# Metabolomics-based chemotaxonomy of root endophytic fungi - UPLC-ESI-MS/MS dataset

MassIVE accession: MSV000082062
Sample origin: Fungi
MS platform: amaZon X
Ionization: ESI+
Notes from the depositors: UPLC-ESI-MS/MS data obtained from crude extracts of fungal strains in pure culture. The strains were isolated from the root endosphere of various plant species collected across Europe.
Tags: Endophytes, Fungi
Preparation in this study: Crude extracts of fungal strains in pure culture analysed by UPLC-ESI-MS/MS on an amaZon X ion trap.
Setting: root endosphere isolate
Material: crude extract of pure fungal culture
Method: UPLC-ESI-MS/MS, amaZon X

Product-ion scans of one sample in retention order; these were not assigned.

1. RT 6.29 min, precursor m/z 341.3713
168.076 (4.1), 184.165 (2.8), 249.163 (3.6), 267.144 (42.0), 268.117 (8.9), 295.114 (100.0), 296.107 (14.9), 313.147 (27.9), 314.133 (4.3), 323.119 (69.3), 324.073 (8.5)

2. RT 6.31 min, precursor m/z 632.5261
267.131 (24.7), 268.144 (7.5), 295.094 (80.0), 296.150 (16.7), 323.098 (29.3), 324.071 (3.4), 443.524 (2.4), 488.199 (3.3), 538.046 (2.3), 568.253 (6.8), 569.163 (2.4), 586.306 (2.5), 596.172 (42.2), 597.217 (16.9), 597.297 (2.4), 598.218 (5.5), 613.119 (2.6), 614.176 (100.0), 615.173 (31.2), 616.241 (5.0)

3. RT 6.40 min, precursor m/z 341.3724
249.114 (3.1), 267.140 (41.8), 268.129 (8.2), 295.126 (100.0), 296.100 (21.3), 313.125 (29.5), 314.135 (4.2), 323.089 (44.8), 324.125 (10.3)

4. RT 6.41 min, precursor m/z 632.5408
196.069 (3.3), 267.151 (33.1), 268.121 (5.3), 295.144 (100.0), 296.109 (15.1), 323.077 (26.7), 324.103 (4.3), 568.281 (3.7), 578.228 (3.1), 596.174 (33.8), 597.131 (5.7), 613.095 (3.4), 614.192 (72.2), 615.174 (24.3), 616.224 (2.6)

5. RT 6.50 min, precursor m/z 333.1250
230.106 (2.5), 286.156 (3.3), 287.057 (21.7), 288.044 (14.1), 288.994 (15.1), 289.982 (3.2), 291.044 (2.1), 303.020 (9.0), 304.061 (4.6), 305.061 (19.1), 313.212 (7.9), 314.178 (3.7), 315.032 (100.0), 316.013 (14.7)

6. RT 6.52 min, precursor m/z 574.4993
209.106 (44.7), 237.139 (75.7), 238.113 (10.0), 265.131 (18.9), 388.437 (8.6), 428.075 (11.0), 473.046 (8.7), 493.207 (8.8), 511.111 (10.0), 528.121 (9.2), 529.092 (10.5), 538.203 (37.3), 538.916 (10.2), 546.188 (12.1), 555.030 (23.9), 555.222 (13.9), 556.190 (100.0), 556.811 (10.9), 557.166 (44.5), 557.729 (10.5), 558.177 (11.3), 565.156 (9.4)

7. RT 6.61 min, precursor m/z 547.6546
232.976 (6.2), 234.880 (2.5), 292.985 (7.7), 294.930 (2.1), 299.998 (2.7), 301.942 (2.5), 332.993 (4.9), 359.967 (15.7), 360.985 (5.5), 362.040 (9.4), 420.009 (100.0), 421.047 (16.9), 422.032 (39.4), 439.133 (2.2), 460.045 (6.7), 462.124 (3.7), 527.973 (4.1), 528.223 (4.1), 529.200 (5.8), 530.028 (4.2), 530.247 (2.9), 531.013 (3.4)

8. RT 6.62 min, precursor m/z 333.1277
261.042 (5.6), 263.086 (3.9), 272.172 (8.1), 278.184 (4.0), 286.085 (3.8), 287.022 (13.6), 288.070 (3.9), 288.985 (44.0), 289.968 (6.5), 291.038 (7.1), 295.178 (11.0), 296.175 (5.0), 297.114 (4.1), 302.984 (6.2), 303.992 (11.8), 305.024 (53.0), 305.997 (4.8), 313.165 (28.9), 314.181 (14.8), 315.004 (100.0), 316.020 (11.0), 322.947 (3.8)

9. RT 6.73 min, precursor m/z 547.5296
208.005 (2.4), 232.870 (5.3), 234.959 (3.0), 275.060 (3.8), 292.946 (6.0), 294.986 (3.9), 299.941 (3.1), 360.011 (20.9), 362.013 (8.8), 419.166 (2.0), 420.034 (100.0), 421.007 (18.1), 422.045 (39.7), 460.047 (9.8), 461.124 (2.8), 462.079 (3.5), 510.173 (2.3), 511.292 (2.7), 528.081 (4.1), 529.112 (4.4), 530.144 (4.7), 531.081 (5.6)

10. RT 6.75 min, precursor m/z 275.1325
119.059 (2.8), 120.984 (2.8), 143.979 (6.6), 156.959 (2.6), 170.959 (3.4), 185.210 (4.0), 193.144 (2.6), 202.991 (2.5), 213.035 (2.7), 215.023 (4.3), 232.965 (3.3), 237.138 (4.8), 239.143 (5.3), 241.912 (3.0), 243.033 (100.0), 244.058 (7.5), 244.937 (13.4), 246.023 (3.7), 255.071 (14.3), 256.077 (6.2), 257.043 (22.5), 257.196 (10.1)

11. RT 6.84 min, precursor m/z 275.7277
109.020 (12.5), 121.061 (12.1), 133.109 (17.9), 147.018 (16.0), 159.166 (10.7), 166.937 (11.1), 173.067 (11.9), 193.105 (11.5), 200.976 (17.0), 215.094 (21.3), 227.008 (100.0), 228.016 (13.2), 229.142 (29.7), 230.139 (16.6), 230.996 (9.1), 239.160 (41.3), 240.151 (17.5), 242.990 (53.4), 245.028 (76.2), 257.125 (90.4), 258.028 (17.5), 259.025 (93.8)

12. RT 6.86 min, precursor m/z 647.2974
500.204 (26.0), 501.216 (9.4), 557.307 (26.3), 558.297 (8.2), 584.216 (8.8), 585.248 (18.1), 586.297 (7.2), 601.312 (11.2), 602.241 (34.7), 603.294 (100.0), 604.246 (33.8), 609.283 (7.9), 610.198 (7.1), 611.172 (14.2), 612.216 (6.2), 617.137 (6.6), 619.338 (17.2), 620.351 (9.4), 627.266 (32.8), 628.206 (33.1), 629.265 (85.0), 630.222 (43.5)

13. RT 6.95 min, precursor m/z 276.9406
147.043 (3.7), 159.164 (4.4), 161.006 (3.4), 197.099 (3.4), 217.114 (7.6), 219.147 (3.8), 221.118 (4.2), 227.034 (24.5), 229.060 (6.0), 233.085 (3.3), 241.117 (6.6), 243.013 (4.3), 244.103 (4.3), 245.031 (62.6), 246.175 (3.8), 247.149 (3.1), 248.959 (3.0), 257.082 (14.7), 257.169 (3.4), 258.131 (11.6), 259.055 (100.0), 260.040 (9.4)

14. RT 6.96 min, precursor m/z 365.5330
275.025 (2.4), 278.999 (2.2), 294.138 (2.2), 302.993 (11.2), 304.943 (2.4), 319.002 (100.0), 320.033 (16.1), 320.997 (4.4), 329.163 (4.6), 330.082 (3.3), 333.982 (10.1), 334.968 (3.8), 336.995 (4.3), 346.103 (3.1), 347.044 (8.6), 348.051 (2.5)

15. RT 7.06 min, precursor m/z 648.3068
326.204 (10.4), 354.150 (8.7), 372.193 (15.5), 485.150 (6.3), 557.357 (4.6), 570.231 (3.3), 584.227 (100.0), 585.214 (32.6), 586.170 (5.5), 588.283 (7.0), 602.230 (70.9), 603.244 (36.2), 604.268 (5.8), 611.164 (6.6), 612.263 (5.4), 619.292 (3.5), 620.244 (49.4), 621.261 (10.1), 628.248 (5.7), 629.290 (13.5), 630.223 (81.6), 631.245 (30.5)

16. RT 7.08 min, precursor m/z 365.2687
259.068 (8.9), 299.180 (9.2), 300.141 (8.5), 303.052 (15.9), 305.119 (10.6), 309.196 (13.9), 317.212 (22.2), 318.087 (9.4), 319.000 (100.0), 320.027 (29.2), 320.894 (9.1), 327.129 (18.8), 328.099 (24.6), 329.198 (7.8), 333.006 (7.9), 335.030 (12.9), 336.160 (11.0), 345.166 (56.1), 346.163 (74.6), 346.997 (44.0), 347.222 (15.6), 350.043 (8.6)

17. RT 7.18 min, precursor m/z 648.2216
326.240 (10.0), 372.221 (10.0), 557.368 (26.8), 558.326 (9.8), 584.195 (60.1), 585.278 (52.1), 601.243 (14.6), 602.247 (76.0), 603.267 (91.6), 604.262 (39.0), 611.272 (16.0), 612.264 (10.1), 613.245 (12.3), 614.286 (10.5), 619.310 (19.7), 620.245 (39.1), 621.269 (27.9), 628.204 (46.7), 629.267 (100.0), 630.213 (88.2), 631.129 (49.3), 631.320 (13.5)

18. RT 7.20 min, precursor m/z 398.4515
292.996 (41.6), 295.226 (48.7), 300.956 (24.4), 319.023 (82.2), 327.252 (25.1), 329.971 (43.1), 335.066 (24.1), 336.990 (44.0), 347.021 (31.7), 351.058 (24.1), 353.097 (42.0), 355.097 (37.4), 361.123 (22.4), 362.103 (34.1), 363.107 (100.0), 363.961 (23.8), 365.077 (38.6), 367.079 (22.1), 370.997 (34.9), 379.172 (69.6), 380.147 (53.2), 381.204 (47.4)

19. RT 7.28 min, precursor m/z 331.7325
181.959 (10.2), 188.022 (7.3), 189.117 (12.1), 202.116 (9.1), 203.097 (55.1), 214.998 (7.9), 221.048 (7.9), 253.159 (8.5), 257.128 (10.6), 277.088 (9.7), 282.118 (12.9), 285.102 (10.2), 287.039 (13.1), 295.162 (44.3), 300.176 (9.9), 302.889 (22.8), 305.044 (8.3), 312.013 (20.4), 312.210 (9.8), 313.201 (94.6), 314.155 (38.6), 314.995 (100.0)

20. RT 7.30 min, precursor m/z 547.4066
232.940 (9.0), 234.919 (5.4), 292.940 (6.1), 294.951 (3.5), 299.897 (4.3), 333.022 (3.7), 360.027 (34.5), 360.989 (4.6), 361.948 (7.6), 402.105 (3.5), 420.022 (100.0), 421.014 (21.3), 422.027 (36.5), 459.198 (3.2), 460.084 (13.9), 462.098 (5.9), 510.036 (4.4), 512.262 (3.6), 528.138 (8.6), 529.150 (12.0), 530.159 (10.8), 530.879 (3.7)

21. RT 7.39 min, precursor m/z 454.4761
236.060 (4.5), 254.098 (19.6), 255.102 (6.7), 273.175 (6.4), 283.162 (9.3), 301.155 (18.2), 309.219 (11.7), 319.177 (10.3), 372.239 (12.9), 390.256 (30.9), 391.257 (7.3), 392.243 (8.8), 400.261 (7.2), 408.264 (23.4), 409.261 (5.8), 410.241 (7.0), 418.231 (42.1), 419.202 (12.8), 435.290 (5.1), 436.267 (100.0), 437.264 (25.7), 438.233 (6.7)

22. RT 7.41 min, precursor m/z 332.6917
127.984 (10.4), 189.049 (9.2), 191.120 (10.1), 203.084 (23.3), 212.086 (7.6), 215.165 (11.6), 221.165 (12.5), 227.053 (8.3), 233.070 (12.1), 253.140 (8.5), 285.169 (8.7), 286.118 (11.8), 289.005 (8.3), 295.196 (50.8), 298.164 (8.9), 303.055 (13.5), 304.132 (12.9), 305.073 (8.3), 313.157 (100.0), 314.180 (34.7), 315.196 (74.5), 316.143 (7.7)

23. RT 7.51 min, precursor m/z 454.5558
236.118 (3.4), 254.130 (13.6), 255.125 (4.6), 273.187 (4.3), 283.144 (9.1), 298.130 (3.3), 301.142 (13.3), 309.204 (11.8), 319.130 (6.1), 372.245 (8.1), 390.248 (23.9), 391.232 (6.9), 392.231 (6.4), 408.254 (22.5), 409.247 (5.5), 410.281 (6.1), 418.229 (41.4), 419.208 (8.1), 420.282 (4.5), 436.260 (100.0), 437.242 (22.9), 438.194 (6.8)

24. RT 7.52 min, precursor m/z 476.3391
245.094 (2.1), 347.019 (10.9), 348.006 (16.6), 359.153 (19.7), 360.143 (4.4), 377.170 (100.0), 378.176 (20.3), 379.200 (8.2), 457.229 (2.4), 458.193 (2.1)

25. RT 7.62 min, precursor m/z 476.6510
333.203 (2.3), 347.975 (4.1), 359.146 (8.7), 360.170 (2.7), 361.238 (7.1), 376.181 (6.9), 377.168 (74.2), 378.188 (17.0), 379.178 (100.0), 414.225 (2.9), 429.289 (2.0), 432.217 (5.8), 439.217 (2.4), 457.174 (5.7), 458.273 (4.8), 459.096 (4.9), 460.290 (17.7)

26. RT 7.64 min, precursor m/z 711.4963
366.151 (9.5), 394.194 (6.2), 411.152 (7.4), 412.223 (23.1), 413.192 (9.8), 465.248 (5.4), 466.209 (6.9), 491.210 (9.2), 509.213 (100.0), 510.197 (22.2), 564.191 (5.6), 584.224 (5.4), 649.208 (6.9), 665.210 (4.8), 667.255 (57.2), 668.266 (17.8), 669.209 (4.8), 676.150 (4.7), 691.219 (18.7), 692.198 (14.2), 693.202 (27.0), 694.185 (13.1)

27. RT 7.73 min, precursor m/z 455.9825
275.223 (3.2), 293.217 (3.8), 303.148 (6.7), 309.194 (11.4), 310.211 (4.0), 319.149 (3.8), 321.170 (18.1), 322.183 (3.2), 390.265 (9.4), 408.270 (16.6), 409.261 (7.0), 410.298 (16.3), 411.284 (5.1), 418.203 (7.9), 419.078 (4.3), 419.298 (3.3), 420.285 (26.9), 421.264 (11.8), 436.245 (82.6), 437.255 (30.2), 438.260 (100.0), 439.232 (40.3)

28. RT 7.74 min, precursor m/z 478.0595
329.057 (5.8), 333.132 (4.5), 345.052 (5.0), 347.082 (5.0), 353.024 (5.8), 377.189 (79.4), 378.211 (25.4), 379.177 (100.0), 380.145 (17.5), 381.089 (4.0), 407.041 (6.3), 415.181 (3.8), 416.269 (4.9), 425.120 (10.9), 431.075 (3.9), 432.294 (5.7), 441.196 (3.9), 443.102 (23.9), 458.241 (9.5), 459.240 (10.7), 460.255 (18.8), 461.211 (8.6)

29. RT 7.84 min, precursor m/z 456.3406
293.166 (2.2), 311.175 (5.0), 374.268 (2.5), 392.262 (3.2), 410.321 (2.3), 420.274 (42.4), 421.241 (12.4), 436.275 (2.6), 437.245 (4.5), 438.265 (100.0), 439.263 (28.8), 440.251 (3.0)

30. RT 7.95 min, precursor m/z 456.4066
279.177 (2.1), 311.187 (5.6), 359.242 (2.5), 393.331 (2.1), 409.267 (2.5), 410.301 (4.8), 419.216 (3.5), 420.270 (25.2), 421.253 (10.3), 422.226 (3.4), 436.234 (2.3), 437.224 (18.1), 438.247 (100.0), 439.242 (29.7), 440.245 (2.8)

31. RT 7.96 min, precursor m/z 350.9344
129.018 (18.3), 131.070 (8.8), 133.060 (10.0), 145.147 (9.8), 157.051 (16.3), 159.109 (15.0), 161.108 (20.5), 171.133 (17.9), 175.115 (22.2), 185.186 (18.7), 189.081 (8.1), 199.115 (9.9), 217.153 (34.9), 231.216 (19.3), 241.158 (94.4), 259.170 (100.0), 260.155 (8.5), 277.179 (19.3), 303.104 (12.0), 331.086 (14.1), 333.174 (18.9), 334.206 (9.5)

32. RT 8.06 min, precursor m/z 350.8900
129.006 (10.8), 157.053 (12.8), 175.092 (11.4), 237.132 (11.8), 239.066 (12.9), 241.138 (15.6), 242.202 (11.4), 259.169 (29.2), 273.145 (12.3), 275.165 (15.8), 277.179 (27.9), 291.178 (19.7), 303.161 (15.8), 305.022 (29.1), 305.936 (12.4), 306.133 (11.4), 321.176 (14.1), 331.093 (100.0), 332.191 (32.3), 333.083 (74.6), 335.072 (10.5), 349.073 (12.9)

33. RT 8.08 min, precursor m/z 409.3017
249.026 (14.5), 269.029 (16.5), 309.178 (28.9), 319.121 (17.9), 325.267 (14.3), 333.184 (32.7), 349.086 (20.8), 363.215 (21.4), 364.202 (20.4), 366.052 (21.6), 371.277 (27.2), 373.067 (18.9), 374.259 (25.7), 375.222 (14.5), 377.021 (27.5), 389.256 (87.3), 390.172 (100.0), 391.122 (87.8), 391.362 (26.6), 392.150 (33.7), 398.180 (16.8), 400.147 (30.1)

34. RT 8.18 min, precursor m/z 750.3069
621.062 (19.3), 646.013 (24.0), 646.999 (28.0), 648.053 (19.6), 648.971 (29.9), 657.002 (19.7), 657.964 (21.7), 661.002 (19.7), 661.992 (19.0), 673.963 (46.7), 674.964 (54.3), 676.023 (18.9), 679.000 (21.0), 690.964 (21.1), 691.963 (59.1), 693.015 (35.6), 702.939 (26.8), 719.973 (100.0), 720.935 (50.5), 721.984 (31.4), 731.393 (30.3), 732.365 (25.6)

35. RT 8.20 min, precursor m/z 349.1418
223.048 (3.9), 247.093 (22.3), 248.023 (6.3), 251.057 (5.3), 257.127 (5.9), 261.002 (4.7), 275.049 (42.8), 276.054 (13.6), 279.017 (8.8), 285.091 (6.2), 293.030 (6.6), 302.986 (100.0), 304.007 (17.5), 304.965 (9.7), 319.021 (12.7), 319.951 (10.1), 321.014 (8.6), 329.161 (10.1), 330.021 (3.9), 331.136 (28.0), 331.949 (4.3), 347.052 (5.8)

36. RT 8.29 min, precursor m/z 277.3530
121.103 (24.3), 135.117 (17.7), 147.101 (19.8), 149.168 (22.5), 159.160 (10.7), 161.129 (17.3), 163.152 (11.4), 171.114 (18.4), 175.126 (33.1), 177.170 (10.0), 185.138 (17.5), 189.124 (25.2), 193.081 (25.5), 195.125 (11.6), 207.084 (48.4), 217.156 (54.0), 221.124 (30.6), 231.201 (16.9), 241.189 (74.7), 242.119 (11.1), 259.161 (100.0), 260.147 (12.1)

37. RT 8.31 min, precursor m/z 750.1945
351.094 (3.4), 361.156 (5.3), 431.139 (2.2), 436.131 (2.7), 437.146 (15.2), 438.219 (6.1), 439.164 (3.8), 458.213 (2.7), 460.320 (3.7), 530.283 (2.2), 606.270 (4.3), 634.283 (3.2), 694.113 (2.4), 696.079 (3.4), 712.202 (3.4), 713.369 (31.5), 714.363 (12.1), 715.165 (3.1), 730.398 (25.2), 731.376 (100.0), 732.351 (39.6), 733.318 (12.7)

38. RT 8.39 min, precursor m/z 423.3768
168.897 (24.1), 223.063 (32.9), 228.897 (16.7), 238.147 (11.5), 276.116 (8.3), 277.170 (50.0), 278.083 (17.6), 295.060 (87.2), 296.038 (19.4), 297.208 (10.5), 317.268 (15.7), 351.075 (100.0), 369.138 (58.5), 370.139 (15.0), 371.053 (8.4), 376.180 (12.8), 376.865 (12.2), 392.303 (9.8), 405.121 (22.3), 405.455 (12.6), 412.366 (15.0), 413.692 (44.3)

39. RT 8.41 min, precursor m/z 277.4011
121.085 (16.5), 135.088 (21.2), 147.101 (23.9), 149.045 (18.0), 157.031 (13.0), 161.118 (19.1), 163.122 (16.4), 171.162 (30.7), 175.074 (27.9), 177.137 (15.2), 185.096 (16.4), 189.079 (18.7), 193.093 (13.6), 203.133 (17.6), 207.102 (52.9), 217.178 (62.4), 218.159 (15.3), 221.110 (29.6), 231.198 (17.7), 241.165 (94.9), 242.125 (12.4), 259.178 (100.0)

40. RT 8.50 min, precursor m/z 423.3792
251.118 (20.8), 267.152 (22.3), 277.174 (50.7), 283.171 (33.3), 295.119 (34.0), 304.061 (23.7), 317.173 (22.0), 334.119 (22.1), 335.218 (33.0), 350.011 (28.5), 351.092 (26.3), 362.158 (39.5), 363.190 (26.9), 369.188 (43.5), 379.079 (22.8), 387.203 (39.7), 403.199 (38.6), 404.091 (35.0), 404.286 (25.5), 405.223 (100.0), 406.088 (40.0), 407.177 (84.1)

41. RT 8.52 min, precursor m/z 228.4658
109.084 (5.5), 113.023 (9.3), 131.052 (10.7), 165.071 (15.8), 167.014 (17.4), 167.989 (7.9), 171.209 (18.6), 180.932 (19.4), 181.085 (4.9), 182.956 (16.6), 185.116 (61.2), 189.147 (11.8), 192.145 (4.8), 198.021 (20.6), 209.142 (100.0), 211.053 (16.4)

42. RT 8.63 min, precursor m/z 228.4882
119.077 (14.1), 128.959 (14.5), 135.123 (27.2), 141.022 (7.2), 149.145 (32.0), 150.053 (7.4), 151.053 (17.3), 162.960 (19.1), 166.978 (100.0), 167.217 (10.1), 182.973 (95.1), 184.053 (15.8), 185.116 (15.1), 191.109 (89.3), 192.047 (13.1), 199.116 (9.3), 204.022 (36.5), 209.153 (91.4), 210.088 (12.3), 215.053 (23.6), 216.897 (9.9)

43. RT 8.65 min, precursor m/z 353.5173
129.129 (2.6), 133.103 (2.7), 135.089 (5.5), 149.173 (2.9), 159.047 (4.1), 171.061 (2.7), 173.097 (4.2), 217.167 (2.3), 219.078 (3.6), 243.231 (8.1), 260.133 (2.3), 261.164 (21.5), 277.188 (7.6), 279.230 (4.2), 295.218 (100.0), 306.129 (2.4), 316.187 (2.7), 334.196 (11.5), 335.093 (8.5), 335.352 (3.6), 337.239 (2.7), 342.681 (3.0)

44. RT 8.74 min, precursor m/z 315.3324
179.991 (14.0), 183.084 (16.9), 186.022 (24.2), 203.147 (18.9), 209.053 (9.3), 217.023 (32.3), 226.179 (13.8), 227.116 (9.5), 240.022 (15.6), 242.242 (24.4), 244.146 (13.3), 255.084 (22.9), 270.113 (19.6), 279.258 (33.0), 282.242 (15.2), 282.990 (12.0), 288.834 (11.9), 295.079 (25.1), 296.264 (40.6), 297.244 (100.0), 298.215 (12.9), 304.241 (14.7)

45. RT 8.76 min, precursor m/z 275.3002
121.115 (16.5), 133.148 (19.5), 135.160 (15.6), 147.108 (56.6), 159.117 (15.6), 161.106 (34.8), 173.131 (15.2), 175.123 (15.1), 179.100 (16.2), 183.135 (13.1), 193.104 (22.6), 197.102 (11.3), 201.129 (15.3), 213.132 (12.5), 215.177 (49.8), 219.098 (18.3), 229.152 (52.9), 239.135 (100.0), 240.136 (13.2), 245.059 (11.0), 257.123 (99.3), 258.148 (13.2)

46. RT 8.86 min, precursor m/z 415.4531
117.113 (5.3), 119.085 (100.0), 120.152 (7.2), 127.009 (12.4), 133.070 (11.9), 134.102 (2.3), 151.039 (5.0), 171.147 (2.4), 228.993 (2.3), 247.076 (11.3), 259.058 (3.8), 277.027 (11.4), 279.059 (3.1), 295.030 (38.5), 295.903 (2.3), 296.075 (2.5), 297.084 (2.5), 342.979 (2.1), 397.152 (16.7), 397.994 (7.7), 398.264 (2.8), 410.346 (3.4)

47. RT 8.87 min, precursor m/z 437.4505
145.084 (4.4), 229.101 (4.5), 241.022 (4.1), 282.179 (3.6), 283.046 (4.9), 303.075 (100.0), 304.065 (17.6), 319.119 (7.4), 350.214 (4.5), 367.279 (3.8), 371.991 (4.7), 376.127 (5.3), 377.208 (7.7), 390.230 (5.8), 393.248 (8.1), 401.116 (5.2), 407.189 (15.1), 408.211 (4.9), 418.208 (17.5), 419.185 (11.5), 420.293 (6.1), 421.355 (10.9)

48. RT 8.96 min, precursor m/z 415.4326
115.046 (3.6), 119.102 (100.0), 120.107 (5.0), 127.065 (5.0), 133.037 (15.2), 144.961 (2.9), 151.053 (2.9), 217.017 (2.8), 247.052 (6.8), 259.031 (4.4), 277.010 (7.7), 279.121 (5.0), 295.067 (25.2), 315.210 (4.4), 354.999 (3.1), 373.167 (2.5), 380.203 (5.6), 396.060 (5.9), 396.339 (3.7), 397.152 (12.5), 398.161 (7.0), 405.077 (4.3)

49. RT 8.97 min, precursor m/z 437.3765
254.088 (38.4), 255.055 (8.6), 279.084 (9.4), 283.110 (9.7), 291.239 (6.2), 301.109 (10.8), 303.087 (40.5), 319.095 (14.3), 361.205 (11.9), 363.183 (6.2), 372.223 (51.3), 373.237 (14.7), 390.230 (52.4), 391.232 (14.4), 392.136 (6.5), 393.233 (13.7), 400.207 (13.1), 417.195 (23.5), 418.267 (100.0), 419.229 (41.4), 420.311 (11.2), 421.163 (5.8)

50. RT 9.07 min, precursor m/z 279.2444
109.149 (19.2), 121.088 (20.0), 131.099 (16.8), 135.108 (31.9), 149.065 (43.8), 151.096 (19.8), 153.096 (24.7), 159.107 (22.4), 161.102 (20.4), 163.127 (33.0), 165.146 (22.6), 167.079 (18.2), 173.076 (17.3), 177.136 (26.5), 181.112 (33.5), 187.141 (20.5), 195.091 (19.3), 219.189 (30.8), 241.120 (19.7), 243.171 (100.0), 259.156 (24.2), 261.172 (76.7)

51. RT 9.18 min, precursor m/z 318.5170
252.299 (3.4), 264.230 (2.7), 265.238 (6.4), 270.290 (5.1), 282.284 (51.0), 283.300 (9.4), 300.254 (100.0), 301.275 (19.1)

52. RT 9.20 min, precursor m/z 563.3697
271.979 (9.2), 393.199 (10.3), 401.277 (15.3), 460.241 (10.8), 465.132 (15.7), 471.273 (14.0), 472.308 (13.8), 491.182 (51.6), 492.182 (13.2), 517.280 (9.5), 518.185 (10.2), 519.199 (100.0), 520.176 (26.1), 521.204 (9.8), 527.163 (10.3), 531.913 (9.6), 544.210 (40.9), 545.137 (44.6), 546.275 (33.4), 547.004 (10.2), 547.317 (12.1), 554.057 (15.7)

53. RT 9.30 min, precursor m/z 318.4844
137.146 (4.6), 171.022 (3.5), 205.101 (6.4), 205.902 (2.3), 210.022 (2.3), 252.280 (2.6), 264.225 (7.7), 265.155 (11.0), 265.238 (3.3), 270.308 (6.5), 271.119 (3.7), 277.178 (2.6), 281.255 (3.4), 282.256 (66.3), 283.278 (4.4), 291.961 (3.7), 298.084 (2.7), 299.116 (12.1), 299.332 (5.4), 300.246 (100.0), 301.275 (12.0), 312.960 (3.0)

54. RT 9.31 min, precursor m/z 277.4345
109.124 (18.7), 121.117 (51.1), 123.151 (16.0), 133.087 (18.8), 135.072 (37.4), 147.125 (35.8), 149.105 (77.0), 159.126 (18.0), 161.144 (27.0), 163.171 (25.8), 175.117 (18.2), 179.127 (16.5), 189.034 (17.0), 193.161 (17.2), 207.057 (25.1), 217.170 (31.7), 221.111 (16.4), 231.097 (30.2), 241.170 (67.8), 248.994 (20.7), 258.157 (16.7), 259.156 (100.0)

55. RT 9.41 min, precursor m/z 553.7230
187.233 (6.9), 277.241 (25.2), 297.177 (7.7), 349.227 (7.5), 355.222 (6.3), 363.293 (16.9), 387.169 (6.9), 399.282 (25.1), 407.379 (9.8), 415.420 (7.4), 419.200 (7.5), 425.332 (11.7), 433.362 (8.7), 439.397 (22.8), 451.294 (6.6), 452.294 (7.3), 499.360 (22.4), 500.359 (8.8), 517.389 (100.0), 518.313 (35.8), 535.329 (76.8), 536.390 (29.6)

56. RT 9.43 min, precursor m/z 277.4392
121.120 (12.2), 123.156 (13.4), 133.128 (11.7), 135.069 (14.7), 147.157 (17.1), 149.072 (20.8), 153.067 (16.2), 161.142 (14.8), 163.083 (12.7), 171.072 (15.1), 175.085 (20.6), 185.150 (11.3), 189.080 (30.7), 207.104 (41.8), 217.146 (41.3), 218.140 (14.1), 221.108 (23.2), 231.157 (14.0), 241.157 (76.7), 242.168 (15.4), 259.178 (100.0), 260.190 (16.6)

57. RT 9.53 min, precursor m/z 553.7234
239.090 (12.2), 241.108 (10.8), 277.241 (33.8), 349.163 (13.8), 397.200 (10.9), 399.341 (38.5), 419.336 (11.6), 425.329 (16.3), 429.359 (12.6), 439.318 (19.3), 440.368 (13.4), 442.239 (18.3), 443.265 (11.4), 481.188 (11.1), 492.283 (12.3), 499.363 (32.1), 509.108 (18.9), 517.360 (100.0), 518.348 (42.7), 534.330 (22.4), 535.375 (80.4), 536.335 (41.0)

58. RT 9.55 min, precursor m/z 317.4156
131.996 (7.4), 169.053 (5.4), 173.116 (15.6), 191.959 (4.2), 213.147 (4.3), 244.116 (4.1), 255.091 (5.8), 256.210 (5.5), 271.029 (6.1), 273.147 (5.0), 277.022 (8.6), 278.210 (7.6), 279.210 (54.5), 280.223 (8.7), 282.143 (6.1), 297.145 (100.0), 297.323 (8.4), 297.836 (4.4), 298.252 (14.7), 299.216 (19.9), 307.085 (4.8), 314.946 (11.1)

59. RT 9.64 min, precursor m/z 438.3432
254.062 (13.5), 255.135 (4.3), 257.141 (3.1), 275.161 (7.0), 285.183 (12.1), 293.201 (9.3), 303.170 (20.3), 304.163 (5.3), 321.227 (17.9), 322.224 (5.6), 374.243 (16.2), 374.438 (2.4), 375.232 (6.1), 392.247 (77.0), 393.274 (24.5), 402.245 (2.5), 418.214 (7.8), 419.304 (3.8), 420.222 (100.0), 420.810 (3.8), 421.267 (24.8), 422.308 (2.6)

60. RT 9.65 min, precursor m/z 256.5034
109.107 (92.1), 121.020 (11.9), 130.163 (34.9), 156.022 (36.8), 158.147 (23.8), 181.115 (27.1), 184.085 (31.2), 185.146 (14.9), 198.051 (79.5), 198.959 (52.1), 200.085 (57.1), 212.872 (100.0), 213.061 (32.9), 219.070 (83.8), 219.206 (21.4), 228.178 (39.7), 233.783 (44.1), 236.053 (30.9), 236.275 (78.6), 236.900 (16.6), 237.112 (24.9), 239.051 (99.0)

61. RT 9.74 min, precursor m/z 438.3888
254.116 (13.6), 255.086 (3.1), 257.188 (4.6), 275.174 (5.7), 285.204 (12.3), 293.201 (10.0), 294.180 (3.5), 303.137 (24.8), 304.129 (5.3), 321.188 (18.6), 322.174 (4.9), 356.307 (3.0), 374.231 (21.9), 375.291 (11.7), 392.212 (66.6), 393.268 (16.8), 402.175 (3.1), 403.250 (4.2), 419.243 (8.6), 420.226 (100.0), 420.729 (5.9), 421.238 (30.9)

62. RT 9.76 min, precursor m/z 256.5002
107.147 (10.5), 125.045 (11.2), 130.078 (9.3), 143.146 (11.0), 149.084 (15.2), 156.024 (14.0), 169.013 (23.2), 173.084 (15.5), 181.015 (17.1), 190.928 (18.1), 195.053 (12.0), 196.147 (16.9), 202.134 (19.4), 208.934 (10.2), 213.146 (28.3), 217.773 (28.4), 219.160 (53.2), 237.128 (100.0), 238.211 (11.7), 239.140 (13.3), 242.866 (9.8), 252.898 (10.8)

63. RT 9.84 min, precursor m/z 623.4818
277.152 (9.8), 351.032 (16.4), 369.072 (45.6), 405.123 (8.4), 406.135 (5.3), 423.161 (100.0), 424.246 (22.0), 442.147 (6.1), 477.209 (48.3), 478.025 (6.3), 478.250 (9.5), 491.178 (6.9), 495.230 (56.1), 496.206 (14.3), 514.178 (6.5), 551.160 (76.2), 552.150 (21.2), 569.141 (61.9), 570.145 (10.6), 571.175 (5.5), 581.147 (6.7), 605.212 (6.6)
